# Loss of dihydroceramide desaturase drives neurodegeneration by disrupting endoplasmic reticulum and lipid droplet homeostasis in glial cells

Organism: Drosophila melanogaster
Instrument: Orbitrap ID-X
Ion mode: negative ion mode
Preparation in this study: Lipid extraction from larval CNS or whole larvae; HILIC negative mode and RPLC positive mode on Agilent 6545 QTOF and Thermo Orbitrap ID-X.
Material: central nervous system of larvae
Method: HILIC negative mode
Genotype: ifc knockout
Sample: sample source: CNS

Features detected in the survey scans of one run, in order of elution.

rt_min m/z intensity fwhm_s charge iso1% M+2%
3.47 156.041 1.0e4 32 - - -
3.47 155.046 6.6e3 28 - - -
3.47 97.040 6.5e3 19 - - -
3.47 252.942 5.8e3 30 - - -
3.47 142.051 5.8e3 13 - - -
3.47 147.045 5.3e3 13 - - -
3.47 118.041 3.8e3 28 - - -
3.47 132.954 3.6e3 13 - - -
3.47 94.924 3.6e3 43 - - -
3.47 108.020 3.5e3 28 - - -
3.47 134.036 2.8e3 15 - - -
3.47 139.051 2.6e3 15 - - -
3.47 254.939 2.6e3 26 - - -
3.47 134.061 2.1e3 119 - - -
3.50 99.009 4.3e3 17 - - -
3.50 199.170 3.2e3 13 - - -
3.50 144.020 2.9e3 54 - - -
3.50 173.009 2.8e3 19 - - -
3.50 197.958 2.8e3 20 - - -
3.50 195.976 2.7e3 17 - - -
3.50 84.020 2.7e3 13 - - -
3.53 134.865 1.0e4 63 - - -
3.53 136.863 6.5e3 15 - - -
3.53 94.013 3.5e3 7 - - -
3.53 142.998 3.4e3 13 - - -
3.56 132.020 5.4e3 19 - - -
3.56 125.900 4.7e3 21 - - -
3.56 89.970 4.6e3 22 - - -
3.59 134.866 8.6e3 56 - - -
3.59 142.973 6.0e3 9 - - -
3.59 130.051 2.9e3 34 - - -
3.59 105.019 2.9e3 9 - - -
3.59 125.946 2.6e3 28 - - -
3.62 288.779 2.4e4 58 - - -
3.62 87.973 7.5e3 47 - - -
3.62 96.968 7.1e3 15 - - -
3.62 157.123 4.9e3 8 - - -
3.62 142.051 4.1e3 11 - - -
3.62 132.866 4.0e3 60 - - -
3.62 74.940 3.1e3 13 - - -
3.66 70.946 1.7e4 51 - - -
3.66 72.943 1.7e4 49 - - -
3.66 226.993 1.2e4 13 - - -
3.66 290.776 7.4e3 52 - - -
3.66 140.976 6.2e3 13 - - -
3.66 70.945 3.8e3 47 - - -
3.66 144.970 2.9e3 17 - - -
3.66 101.061 2.5e3 13 - - -
3.66 123.949 2.4e3 15 - - -
3.69 187.097 8.0e3 7 - - -
3.69 173.056 3.5e3 6 - - -
3.69 164.012 3.3e3 8 - - -
3.69 127.015 2.0e3 30 - - -
3.72 135.030 1.9e4 7 - - -
3.72 169.098 1.2e4 15 - - -
3.72 173.009 1.2e4 7 - - -
3.72 131.046 9.6e3 7 - - -
3.72 226.012 8.0e3 26 - - -
3.72 136.863 6.6e3 9 - - -
3.72 162.982 6.5e3 58 - - -
3.72 148.040 6.3e3 28 1 18 -
3.72 228.990 5.5e3 9 - - -
3.72 75.009 5.0e3 24 - - -
3.72 182.057 4.4e3 7 - - -
3.72 145.062 3.5e3 11 - - -
3.72 148.051 3.4e3 28 - - -
3.72 122.036 3.2e3 39 - - -
3.72 68.996 2.8e3 24 - - -
3.72 84.020 2.8e3 20 - - -
3.72 128.999 2.6e3 9 - - -
3.72 175.072 2.6e3 13 - - -
3.72 228.009 2.5e3 9 - - -
3.72 91.040 1.8e3 20 - - -
3.75 208.935 1.8e4 7 - - -
3.75 111.019 1.2e4 7 - - -
3.75 141.030 1.1e4 82 - - -
3.75 187.061 1.1e4 7 - - -
3.75 99.009 1.1e4 13 - - -
3.75 191.020 9.9e3 9 - - -
3.75 130.085 8.8e3 7 - - -
3.75 170.997 8.3e3 31 - - -
3.75 88.003 7.9e3 9 - - -
3.75 117.019 7.5e3 20 - - -
3.75 155.046 7.4e3 13 - - -
3.75 132.030 6.9e3 9 - - -
3.75 136.051 6.7e3 37 - - -
3.75 210.932 6.6e3 7 - - -
3.75 143.035 6.3e3 37 - - -
3.75 142.998 6.3e3 9 - - -
3.75 111.008 5.8e3 9 - - -
3.75 142.051 5.7e3 7 - - -
3.75 109.942 5.5e3 39 - - -
3.75 116.071 5.4e3 13 - - -
3.75 171.067 5.3e3 61 - - -
3.75 314.905 5.0e3 9 - - -
3.75 101.024 4.8e3 13 - - -
3.75 116.034 4.4e3 9 - - -
3.75 110.025 4.3e3 17 - - -
3.75 146.046 4.1e3 33 - - -
3.75 130.051 3.7e3 20 - - -
3.75 119.035 3.7e3 9 - - -
3.75 142.041 3.6e3 30 - - -
3.75 232.925 3.6e3 7 - - -
3.75 71.014 3.3e3 7 - - -
3.75 313.909 3.2e3 7 - - -
3.75 135.020 3.2e3 30 - - -
3.75 153.030 2.9e3 15 - - -
3.75 115.040 2.8e3 20 - - -
3.75 150.056 2.7e3 18 - - -
3.75 303.050 2.7e3 7 - - -
3.75 157.087 2.6e3 41 - - -
3.75 311.912 2.6e3 6 - - -
3.75 164.046 2.5e3 18 - - -
3.75 159.066 2.5e3 33 - - -
3.75 173.081 2.4e3 16 - - -
3.75 185.081 2.4e3 13 - - -
3.75 94.030 2.3e3 17 - - -
3.75 129.030 2.2e3 11 - - -
3.75 152.046 2.2e3 34 - - -
3.75 84.009 2.1e3 41 - - -
3.75 120.020 2.0e3 24 - - -
3.75 140.025 2.0e3 161 - - -
3.75 86.025 2.0e3 9 - - -
3.75 158.047 1.9e3 9 - - -
3.75 194.057 1.9e3 11 - - -
3.78 178.051 2.4e4 240 1 8 -
3.78 305.081 1.4e4 7 - - -
3.78 126.903 1.4e4 15 - - -
3.78 91.029 1.0e4 7 1 13 21
3.78 283.259 1.0e4 15 - - -
3.78 157.123 9.6e3 46 - - -
3.78 102.020 9.3e3 41 - - -
3.78 135.943 6.7e3 33 - - -
3.78 87.045 6.0e3 80 - - -
3.78 92.021 4.6e3 20 - - -
3.78 109.041 4.4e3 22 - - -
3.78 120.056 4.4e3 7 - - -
3.78 102.056 4.3e3 11 - - -
3.78 118.041 4.3e3 26 - - -
3.78 139.051 4.3e3 31 - - -
3.78 112.004 4.1e3 30 - - -
3.78 100.985 4.0e3 9 - - -
3.78 101.061 4.0e3 20 - - -
3.78 85.004 3.9e3 26 - - -
3.78 124.040 3.9e3 33 - - -
3.78 132.057 3.7e3 41 - - -
3.78 143.071 3.7e3 11 - - -
3.78 171.102 3.6e3 11 - - -
3.78 139.015 3.3e3 7 - - -
3.78 105.046 3.2e3 11 - - -
3.78 135.056 2.6e3 78 - - -
3.78 123.056 2.5e3 32 - - -
3.78 112.040 2.5e3 9 - - -
3.78 117.045 2.2e3 30 - - -
3.78 133.052 2.2e3 76 - - -
3.78 144.066 2.1e3 43 - - -
3.78 190.036 2.0e3 11 - - -
3.78 103.015 2.0e3 19 - - -
3.78 217.108 1.9e3 22 - - -
3.81 166.052 1.8e4 11 - - -
3.81 132.929 6.2e3 11 - - -
3.81 129.018 5.2e3 28 - - -
3.81 125.035 5.0e3 15 - - -
3.81 111.009 4.8e3 15 - - -
3.81 125.899 4.1e3 15 - - -
3.81 236.005 3.1e3 28 - - -
3.81 115.076 2.9e3 54 - - -
3.81 134.036 2.4e3 24 - - -
3.81 115.051 2.2e3 15 - - -
3.81 117.055 2.0e3 26 - - -
3.84 154.026 5.3e3 80 - - -
3.84 166.051 3.2e3 13 - - -
3.84 110.036 3.1e3 17 - - -
3.84 99.045 2.5e3 7 - - -
3.84 77.014 2.3e3 13 - - -
3.84 229.072 2.1e3 46 - - -
3.84 127.897 1.9e3 89 - - -
3.84 155.036 1.8e3 19 - - -
3.87 91.021 2.4e4 16 - - -
3.87 120.057 6.3e3 58 - - -
3.87 154.947 5.9e3 11 - - -
3.87 73.029 5.2e3 48 - - -
3.87 135.045 3.7e3 20 - - -
3.87 115.040 3.4e3 45 - - -
3.87 93.034 3.3e3 11 - - -
3.87 259.130 3.0e3 15 - - -
3.87 144.975 2.2e3 18 - - -
3.87 107.050 2.0e3 22 - - -
3.87 82.041 1.9e3 11 - - -
3.90 172.958 5.5e3 13 - - -
3.90 191.056 3.5e3 9 - - -
3.90 94.030 3.4e3 22 - - -
3.90 158.082 3.1e3 48 - - -
3.90 74.991 2.9e3 11 - - -
3.90 112.040 2.8e3 9 - - -
3.90 153.030 2.5e3 11 - - -
3.90 99.926 2.4e3 11 - - -
3.90 119.035 2.4e3 17 - - -
3.90 113.061 1.8e3 26 - - -
3.93 121.029 7.9e3 161 - - -
